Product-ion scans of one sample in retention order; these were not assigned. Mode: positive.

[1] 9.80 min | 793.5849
175.134 999
117.092 954
108.088 888
157.123 524
115.077 485
233.176 410
137.108 375
87.046 360
99.081 352
166.130 326
291.221 164
367.270 129
176.138 110
309.224 109
118.096 101
425.317 95
195.150 94
204.152 93
101.097 92
159.140 74
251.191 68
97.067 66

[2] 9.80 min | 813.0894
117.092 999
389.253 993
505.339 971
447.295 955
563.378 948
175.135 914
186.125 784
621.420 718
679.464 703
737.506 635
233.177 616
157.123 529
795.547 518
157.105 420
215.148 367
115.076 360
448.297 321
738.509 321
331.214 318
564.386 318
313.198 313
99.081 307

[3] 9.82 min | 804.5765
117.092 999
447.295 841
175.134 810
505.338 733
389.253 669
563.379 589
621.420 554
679.465 546
233.176 514
115.076 501
157.123 458
737.505 417
795.549 364
157.106 345
186.125 331
99.082 326
331.210 257
622.427 254
506.340 248
313.200 217
564.384 212
448.300 179

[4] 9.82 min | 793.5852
117.092 999
175.134 784
108.087 745
115.076 428
157.123 412
137.108 360
87.046 357
233.176 357
99.082 341
166.129 175
425.314 119
291.217 105
367.273 105
176.137 91
118.096 82
309.230 71
173.118 66
101.097 65
79.066 65
215.165 62
158.127 61
159.136 60

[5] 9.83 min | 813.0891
505.339 999
447.295 983
117.092 937
389.255 887
621.421 877
563.381 830
175.133 810
679.463 777
186.125 659
737.507 639
233.175 505
795.553 481
157.105 459
157.123 451
99.082 348
115.076 338
564.383 311
506.341 285
215.147 276
622.429 275
244.166 261
331.209 257

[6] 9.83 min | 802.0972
117.092 999
447.296 896
175.134 839
389.253 791
505.337 788
563.380 657
679.466 569
621.422 565
115.076 523
233.177 495
157.122 421
737.506 404
186.125 399
157.106 397
795.550 337
99.081 318
331.211 278
313.201 277
503.323 206
680.468 192
448.298 189
561.366 186

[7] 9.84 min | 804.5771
117.092 999
447.295 882
175.134 739
389.253 690
505.338 690
563.380 670
621.421 562
115.076 519
679.466 506
233.176 445
737.507 419
157.123 351
186.125 343
157.105 341
795.549 311
99.082 301
331.211 249
313.200 232
680.469 222
448.299 219
622.427 215
564.385 208

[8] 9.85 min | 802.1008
117.092 999
447.295 907
505.336 796
175.134 759
389.252 710
563.378 702
621.420 687
115.076 585
679.466 509
737.508 492
157.123 468
233.176 447
800.544 415
157.104 350
99.082 323
331.210 322
795.549 309
186.125 292
445.280 247
448.298 222
622.426 215
313.200 208

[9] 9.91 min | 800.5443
800.544 999
117.092 215
175.134 164
563.379 164
621.421 161
447.296 155
505.338 143
389.254 137
679.465 132
233.175 123
115.076 118
737.512 103
795.552 86
87.046 85
157.122 79
503.320 65
99.082 60
387.236 58
157.105 54
331.210 53
186.125 52
680.467 52

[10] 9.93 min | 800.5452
800.544 999
117.092 131
175.134 101
115.076 101
447.294 99
233.176 81
389.252 78
505.340 78
679.467 74
87.045 74
563.381 72
621.425 71
157.123 62
795.553 58
99.082 54
737.509 50
331.211 39
157.105 38
186.125 37
448.298 37
561.365 36
503.318 35

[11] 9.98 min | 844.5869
844.588 999
563.377 62
117.092 58
389.252 57
505.336 56
447.293 55
621.418 55
186.126 51
679.466 47
795.548 41
175.134 35
737.504 35
157.104 33
233.176 26
115.077 25
244.167 23
680.461 22
331.210 22
622.425 22
564.385 18
157.123 17
99.081 16

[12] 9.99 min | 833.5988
117.092 999
175.134 897
447.295 814
505.337 660
389.253 638
737.507 611
563.378 609
157.123 562
679.464 507
621.421 481
233.175 445
115.076 423
186.124 404
157.106 315
795.547 277
99.081 267
313.199 224
680.468 215
331.213 198
215.147 194
291.218 190
622.420 189

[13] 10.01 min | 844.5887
844.588 999
117.092 57
447.294 53
563.379 52
505.339 52
175.133 44
679.463 44
621.418 42
389.251 41
737.508 32
186.124 31
157.105 24
795.549 22
233.175 22
215.149 22
99.081 19
331.213 19
622.427 19
115.076 18
157.122 18
680.465 17
738.512 16

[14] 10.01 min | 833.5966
117.091 999
175.134 818
505.337 705
389.253 680
447.294 674
563.380 541
157.124 508
679.468 506
621.421 504
115.076 492
233.175 474
737.506 451
186.126 347
795.547 324
331.210 282
157.105 273
99.081 258
622.422 235
313.200 222
796.559 203
445.280 190
291.219 182

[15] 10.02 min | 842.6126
117.092 999
505.337 913
621.423 875
563.378 815
447.296 802
175.134 798
679.462 764
389.252 738
737.507 578
795.549 505
186.125 495
233.175 463
115.076 432
157.123 409
157.105 395
680.465 381
215.146 345
622.425 316
99.081 294
506.340 284
244.169 282
564.386 262

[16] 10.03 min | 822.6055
175.134 999
117.092 963
108.087 800
115.077 566
233.176 537
157.123 534
137.108 382
87.046 362
99.081 359
166.128 215
291.215 170
367.273 139
118.094 119
425.311 107
101.097 96
173.117 90
97.066 84
204.153 71
251.187 70
195.149 69
176.137 69
215.165 67

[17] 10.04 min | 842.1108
621.422 999
505.336 997
447.295 976
563.379 973
117.092 887
737.507 845
679.466 830
175.134 820
389.253 777
157.123 594
186.125 581
795.554 552
233.176 543
157.106 463
331.213 392
215.146 365
115.076 365
680.467 344
622.428 336
738.508 336
564.384 313
796.555 283

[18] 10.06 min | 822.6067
117.092 999
175.133 945
108.087 778
115.076 527
87.045 496
233.175 482
157.123 440
137.107 300
99.081 270
166.128 216
291.218 174
425.311 131
367.273 120
195.149 107
159.139 103
101.097 90
204.155 87
215.163 83
483.355 83
176.137 83
309.228 77
234.179 75

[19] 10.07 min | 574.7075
571.391 999
571.727 613
365.145 525
174.073 487
249.064 472
337.107 346
207.017 290
447.294 281
563.381 272
251.060 255
307.107 250
209.033 245
203.094 240
423.187 237
247.047 229
505.337 222
389.254 202
232.116 190
261.135 190
572.066 175
367.142 167
481.236 160

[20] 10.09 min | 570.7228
570.724 999
174.074 227
203.094 190
232.115 132
249.063 124
175.070 102
209.032 98
365.147 91
233.114 85
307.108 84
204.094 76
261.137 72
155.081 71
423.188 68
207.016 63
251.061 63
539.277 62
305.089 59
563.375 56
247.050 53
337.108 49
505.332 49

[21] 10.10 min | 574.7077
571.390 999
249.064 561
571.730 547
174.072 489
365.143 391
209.032 363
563.380 335
337.105 325
203.094 315
247.049 312
307.105 298
175.071 249
505.343 235
447.301 231
261.113 230
423.189 229
571.058 220
389.251 196
232.115 187
572.058 184
506.343 177
251.059 174

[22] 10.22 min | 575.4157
575.417 999
117.092 868
447.297 768
108.087 722
87.045 564
157.124 514
389.255 503
115.077 490
175.135 448
137.108 392
505.339 389
99.081 382
563.379 331
331.209 316
233.176 289
166.127 245
337.108 202
313.201 202
387.238 180
390.258 150
448.300 144
445.280 142

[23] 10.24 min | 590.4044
590.404 999
174.071 111
203.094 100
447.297 72
155.080 64
232.112 62
249.064 62
175.071 55
233.115 51
389.253 49
204.092 49
539.274 46
261.136 45
307.105 43
247.045 42
563.382 41
117.091 41
209.034 39
505.334 39
251.055 34
365.147 31
467.311 30

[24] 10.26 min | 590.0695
590.070 999
232.116 125
174.072 118
203.093 102
204.093 71
249.064 70
447.293 63
365.148 61
563.378 60
155.080 54
261.137 53
389.252 53
505.341 52
247.047 49
209.033 47
175.070 46
233.112 46
307.108 43
117.092 42
99.083 33
115.076 31
289.093 28

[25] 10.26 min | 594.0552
590.739 999
591.074 460
174.073 244
590.402 233
249.064 231
209.031 203
505.336 166
307.105 163
203.094 157
563.382 152
591.406 150
232.115 150
365.149 136
247.048 133
447.296 125
423.191 118
481.232 103
251.057 100
539.271 100
389.254 92
261.136 92
207.018 88

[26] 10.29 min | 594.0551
590.737 999
591.072 600
590.406 314
249.063 237
203.094 213
174.073 207
591.402 200
505.337 183
307.104 182
563.377 171
365.151 168
232.115 160
447.294 157
247.048 145
539.272 123
481.233 119
207.016 118
251.059 114
209.032 100
305.090 96
423.190 93
175.072 91

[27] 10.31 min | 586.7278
203.094 999
174.073 813
232.114 739
155.080 444
249.064 418
117.092 387
233.111 377
261.137 365
447.295 328
389.254 312
175.070 306
204.092 272
380.247 271
505.335 237
539.277 237
481.234 235
307.104 229
438.287 218
290.155 215
251.060 205
262.134 205
99.081 197

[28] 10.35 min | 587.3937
232.112 999
174.074 963
203.093 946
261.137 802
249.063 716
558.017 561
117.091 542
365.144 466
389.250 463
447.293 455
155.082 423
563.383 409
204.092 396
233.113 396
333.208 394
481.238 387
175.069 385
99.082 358
380.248 341
262.132 320
505.329 315
115.075 296

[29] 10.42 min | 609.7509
609.752 999
174.072 115
203.094 109
447.296 91
249.064 78
232.114 74
261.135 72
563.379 70
233.111 63
389.252 61
505.336 61
117.092 54
175.072 43
209.029 43
365.143 40
204.089 40
155.079 37
525.355 36
539.271 36
307.102 34
233.175 33
290.160 32

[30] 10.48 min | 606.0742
174.072 999
203.094 860
232.115 787
155.079 599
261.135 519
233.114 419
204.091 397
249.064 379
175.071 314
262.135 229
539.277 221
365.145 207
423.189 202
290.158 199
597.316 170
117.092 163
481.231 162
328.183 155
307.100 146
447.290 129
251.060 126
209.034 124

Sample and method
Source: Homo sapiens
Mass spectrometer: maXis
Preparation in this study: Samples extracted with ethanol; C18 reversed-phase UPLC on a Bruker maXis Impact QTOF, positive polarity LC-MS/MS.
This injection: method: C18 RP-UPLC maXis Impact positive mode; material: feces; clinical group: healthy late preterm infant
MassIVE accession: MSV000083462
